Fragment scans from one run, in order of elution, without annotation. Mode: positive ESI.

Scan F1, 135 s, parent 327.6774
225.1115 100
188.1278 44
142.0162 41
244.0836 18
214.0728 17
170.1176 13
262.0964 13
160.0280 12
174.0798 11
206.1398 10
216.1030 9
141.0203 7
227.1007 6
114.0211 6
232.0856 5
159.0363 5
189.1328 4
226.1113 4

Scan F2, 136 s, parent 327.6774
225.1120 100
188.1274 56
142.0168 40
262.0966 24
244.0847 23
214.0733 20
170.1172 14
160.0285 13
189.1330 10
206.1373 10
245.0886 7
141.0563 7
216.1033 6
280.1038 6
132.0535 6
226.1132 5
102.0545 4
140.0598 4

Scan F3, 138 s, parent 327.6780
225.1116 100
188.1280 58
142.0189 36
262.0945 26
244.0859 25
206.1360 19
160.0266 14
214.0739 12
169.0163 9
160.0785 9
232.0834 8
170.1168 8
139.0044 6
226.1088 6
174.0848 5
216.1066 5
171.1239 5
178.0407 5

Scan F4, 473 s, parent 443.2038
443.2036 100
142.9364 22
363.2480 6

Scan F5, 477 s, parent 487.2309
487.2315 100
419.1763 18
142.9392 10
383.1549 10
367.2767 7
401.1639 7
437.1899 6
384.1549 6
407.2706 6
420.1812 5
314.2814 4
365.1456 4

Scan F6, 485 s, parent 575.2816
575.2812 100
455.3315 12
495.3241 4
149.0216 4

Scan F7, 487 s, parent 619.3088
619.3094 100
499.3588 9
500.3620 4
617.3627 4

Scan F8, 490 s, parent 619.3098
619.3088 100
499.3587 9
500.3613 3
617.3701 2
177.1154 2
501.3656 2
257.2378 1

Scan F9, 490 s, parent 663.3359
663.3362 100
543.3872 7
544.3856 1
561.3948 1
545.3961 1
562.4026 1
133.0856 1
563.3971 1

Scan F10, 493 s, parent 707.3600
707.3605 100
587.4083 5
607.4244 4
606.4251 3
588.4128 2
605.4144 2

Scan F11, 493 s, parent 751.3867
751.3867 100
651.4521 10
650.4548 4
631.4272 4
652.4536 3

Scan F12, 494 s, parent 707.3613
707.3611 100
587.4092 6
607.4248 4

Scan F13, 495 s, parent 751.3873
751.3859 100
631.4432 6
649.4532 6

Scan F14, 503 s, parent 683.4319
683.4326 100
597.3341 4

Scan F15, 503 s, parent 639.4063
639.4066 100
353.1047 3

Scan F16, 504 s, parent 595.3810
595.3807 100
509.2731 3

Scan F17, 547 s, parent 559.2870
559.2847 100
557.3661 11
439.3438 11
440.3389 5

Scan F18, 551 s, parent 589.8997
133.0863 100
144.0744 52
188.1026 51
177.1109 42
377.2103 38
421.2386 34

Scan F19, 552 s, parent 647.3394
647.3389 100
527.3914 10
283.2619 3

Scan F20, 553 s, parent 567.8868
144.0769 100
333.1907 97
133.0869 83
177.1105 64
166.0894 57
102.0670 41
188.0998 37
377.2139 37
155.0971 33
221.1372 33
334.1992 33

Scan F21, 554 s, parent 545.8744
133.0857 100
333.1887 88
177.1122 85
144.0753 75
221.1395 54
166.0918 50
188.0987 28
377.2155 27
525.2824 25
414.2910 23
289.1642 19
134.0895 19

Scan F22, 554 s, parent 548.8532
548.8527 100
221.1386 7
144.0755 5
333.1882 5
377.2127 5
177.1080 5
546.4094 5
375.2042 4
419.2212 4
289.1596 4

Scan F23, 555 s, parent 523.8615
133.0855 100
177.1105 68
377.2139 65
333.1877 54
144.0772 48
155.0976 39
188.1025 33
419.2230 32
166.0904 29
463.2493 26
221.1382 26
421.2370 23
134.0857 22
481.2725 20
413.2768 19
331.1713 18
347.1671 18
117.0874 17

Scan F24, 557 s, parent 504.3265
504.3259 100
133.0856 10
144.0761 9
377.2151 8
177.1111 7
333.1866 4
188.1028 4
289.1550 3
501.8128 3
166.0883 3
378.2186 3
375.1985 3
481.2562 3
419.2235 2
501.3186 2
501.3730 2
479.2518 2
290.1688 2

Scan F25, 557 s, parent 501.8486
133.0851 100
177.1122 72
377.2162 68
144.0764 61
333.1890 56
166.0900 30
385.2505 28
399.2737 28
289.1602 27
419.2192 26
221.1344 24
188.1014 23
331.1678 23
463.2470 21
124.0795 20
481.2627 19
290.1662 19
375.1948 17

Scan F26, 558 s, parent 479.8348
177.1108 100
133.0857 79
221.1377 57
144.0751 51
377.2147 39
333.1887 38
375.1951 29
102.0687 28
289.1632 27
457.3035 26
421.2408 23
166.0877 21
413.2849 19
471.3231 18
399.2740 17
334.1914 17
117.0929 17
305.1537 16

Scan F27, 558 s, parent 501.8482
133.0853 100
333.1865 74
177.1119 71
144.0755 67
377.2133 46
166.0895 35
289.1602 30
421.2347 26
210.1174 26
290.1662 25
188.0992 23

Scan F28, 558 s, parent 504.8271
504.8248 100
460.2967 12
502.3686 10
341.3040 9
144.0751 9
377.2075 9
481.2498 8
133.0903 8

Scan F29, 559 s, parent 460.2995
460.2976 100
133.0854 13
177.1130 8
144.0756 6
289.1689 6
458.2924 6
377.2143 5

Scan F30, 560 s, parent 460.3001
460.2989 100
177.1107 8
333.1901 7
377.2133 6
133.0851 4
457.2952 3
393.2156 3
457.7879 3
221.1376 3
375.1960 3
326.3106 3

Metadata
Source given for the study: Homo sapiens
Acquired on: maXis
This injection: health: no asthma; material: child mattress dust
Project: Mattress Dust
